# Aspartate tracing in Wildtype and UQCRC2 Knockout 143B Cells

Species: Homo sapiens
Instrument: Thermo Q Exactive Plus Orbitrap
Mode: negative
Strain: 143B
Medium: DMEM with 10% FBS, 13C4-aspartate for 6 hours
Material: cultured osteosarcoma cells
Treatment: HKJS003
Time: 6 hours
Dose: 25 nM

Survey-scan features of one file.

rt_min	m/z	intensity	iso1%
11.60	160.891	2.4e4	-
11.62	72.008	2.4e4	-
11.65	131.081	5.4e4	-
11.65	162.066	3.1e4	-
11.65	255.251	2.6e4	-
11.65	137.026	2.6e4	-
11.67	136.948	1.5e5	-
11.67	157.129	6.9e4	-
11.67	99.080	3.7e4	-
11.67	133.065	2.8e4	-
11.67	149.059	2.5e4	-
11.72	422.087	1.1e5	17
11.72	157.128	6.1e4	-
11.72	109.028	5.1e4	-
11.72	211.169	2.5e4	-
11.74	122.035	5.4e4	-
11.74	133.051	4.6e4	-
11.74	136.050	4.0e4	-
11.74	140.034	2.9e4	-
11.74	111.080	2.9e4	-
11.74	126.091	2.6e4	-
11.74	154.094	2.4e4	-
11.75	255.246	3.9e4	-
11.77	130.040	4.3e4	-
11.77	143.034	3.7e4	-
11.77	105.033	3.2e4	-
11.77	170.899	3.0e4	-
11.77	214.189	2.9e4	-
11.77	119.034	2.5e4	-
11.79	154.997	3.6e4	-
11.79	152.070	3.5e4	-
11.79	191.010	3.2e4	-
11.79	102.063	2.3e4	-
11.79	156.894	2.3e4	-
11.82	157.115	6.1e4	-
11.82	138.946	2.4e4	-
11.84	161.008	7.1e4	-
11.84	125.899	6.8e4	-
11.84	108.020	3.5e4	-
11.84	194.939	2.4e4	-
11.87	137.096	3.5e4	-
11.87	195.138	3.1e4	-
11.87	186.084	2.5e4	-
11.87	256.895	2.3e4	-
11.89	255.245	3.5e4	-
11.89	137.891	2.5e4	-
11.91	132.055	1.6e5	-
11.91	99.924	1.3e5	-
11.91	134.035	4.4e4	-
11.91	179.055	4.0e4	-
11.91	132.983	2.8e4	-
11.91	153.055	2.8e4	-
11.91	184.097	2.6e4	-
11.91	81.044	2.5e4	-
11.94	107.035	2.4e5	-
11.94	252.924	4.5e4	-
11.94	158.943	4.2e4	-
11.94	136.995	3.7e4	-
11.94	198.904	3.6e4	-
11.94	76.990	3.3e4	-
11.94	187.061	3.3e4	-
11.94	206.046	3.1e4	-
11.94	154.959	2.5e4	-
11.94	139.039	2.3e4	-
11.99	108.020	2.8e4	-
11.99	154.964	2.5e4	-
12.01	157.129	6.0e4	-
12.01	88.003	3.7e4	-
12.01	123.080	3.5e4	-
12.01	77.968	3.3e4	-
12.01	118.008	2.6e4	-
12.01	120.044	2.4e4	-
12.04	156.138	2.9e4	-
12.04	201.149	2.5e4	-
12.06	125.899	5.2e4	-
12.06	108.020	3.8e4	-
12.06	149.060	2.8e4	-
12.06	78.965	2.7e4	-
12.08	164.115	2.5e4	-
12.09	294.831	1.3e5	-
12.11	521.983	9.7e4	-
12.11	157.115	5.8e4	-
12.11	231.014	3.6e4	-
12.13	579.027	9.7e4	20
12.13	217.853	4.2e4	-
12.13	255.222	2.6e4	-
12.16	133.990	4.2e4	-
12.16	116.933	3.9e4	-
12.16	177.902	2.5e4	-
12.18	107.035	2.3e5	-
12.18	132.055	1.5e5	-
12.18	148.050	8.1e4	-
12.18	91.029	6.9e4	-
12.18	130.040	6.5e4	-
12.18	121.051	6.2e4	-
12.18	134.035	5.8e4	-
12.18	133.051	5.5e4	-
12.18	122.035	5.3e4	-
12.18	136.050	4.9e4	-
12.18	132.983	4.1e4	-
12.18	162.066	3.4e4	-
12.18	150.066	3.3e4	-
12.18	81.044	3.3e4	-
12.18	175.061	3.2e4	-
12.18	186.077	2.9e4	-
12.18	198.923	2.9e4	-
12.18	206.046	2.7e4	-
12.18	100.924	2.6e4	-
12.18	97.064	2.4e4	-
12.18	120.044	2.4e4	-
12.18	126.091	2.4e4	-
12.21	131.034	6.3e4	-
12.21	105.044	4.7e4	-
12.21	295.831	4.1e4	-
12.21	187.061	3.6e4	-
12.21	102.063	2.8e4	-
12.21	180.957	2.4e4	-
12.23	216.853	1.7e5	-
12.23	108.020	3.7e4	-
12.23	123.080	3.7e4	-
12.23	270.888	3.1e4	-
12.23	172.097	2.4e4	-
12.25	111.007	2.3e5	-
12.25	99.924	1.6e5	-
12.25	125.899	5.2e4	-
12.25	328.058	5.0e4	-
12.25	107.933	3.4e4	-
12.25	194.939	3.3e4	-
12.25	105.033	3.3e4	-
12.25	165.055	3.0e4	-
12.25	198.113	2.8e4	-
12.25	195.138	2.6e4	-
12.28	350.860	5.9e4	-
12.28	160.891	5.4e4	-
12.28	338.795	3.6e4	-
12.28	337.796	3.3e4	-
12.28	255.247	3.0e4	-
12.28	133.086	3.0e4	-
12.30	134.959	3.6e4	-
12.30	255.222	3.3e4	-
12.33	145.050	8.2e4	-
12.33	118.040	6.3e4	-
12.33	92.024	5.1e4	-
12.33	107.043	3.6e4	-
12.33	82.040	3.4e4	-
12.33	124.050	3.3e4	-
12.33	97.039	3.2e4	-
12.33	157.112	2.5e4	-
12.33	135.970	2.3e4	-
12.33	339.796	2.3e4	-
12.35	340.796	4.3e4	-
12.35	334.797	3.1e4	-
12.35	113.034	2.7e4	-
12.35	113.096	2.3e4	-
12.38	105.018	2.7e4	-
12.38	406.001	2.6e4	-
12.38	214.189	2.5e4	-
12.40	162.892	9.1e4	-
12.40	157.116	5.3e4	-
12.40	336.795	2.9e4	-
12.42	236.870	1.4e5	-
12.42	161.893	3.8e4	-
12.42	132.029	3.2e4	-
12.42	105.054	3.1e4	-
12.42	211.170	2.8e4	-
12.45	239.871	1.3e5	-
12.45	159.893	6.7e4	-
12.45	156.894	4.8e4	-
12.45	255.246	3.5e4	-
12.45	122.043	2.9e4	-
12.45	141.018	2.9e4	-
12.45	118.008	2.3e4	-
12.47	242.872	1.4e5	-
12.47	158.892	3.3e4	-
12.47	164.894	3.3e4	-
12.47	150.055	3.0e4	-
12.50	157.129	6.5e4	-
12.50	125.899	5.0e4	-
12.50	184.097	2.9e4	-
12.50	237.871	2.3e5	-
12.52	203.088	5.9e4	-
12.52	127.039	4.5e4	-
12.52	139.006	4.3e4	-
12.52	132.899	4.1e4	-
12.52	265.044	3.9e4	-
12.52	192.102	3.3e4	-
12.52	115.919	3.1e4	-
12.52	313.185	2.8e4	-
12.52	202.942	2.4e4	-
12.52	319.063	2.3e4	-
12.55	186.157	3.4e4	-
12.55	116.933	3.3e4	-
12.55	265.057	7.2e4	7
12.57	110.974	3.7e4	-
12.57	108.020	3.2e4	-
12.57	156.138	2.8e4	-
12.57	185.090	2.8e4	-
12.59	110.023	1.2e5	-
12.59	149.060	3.0e4	-
12.59	137.891	2.9e4	-
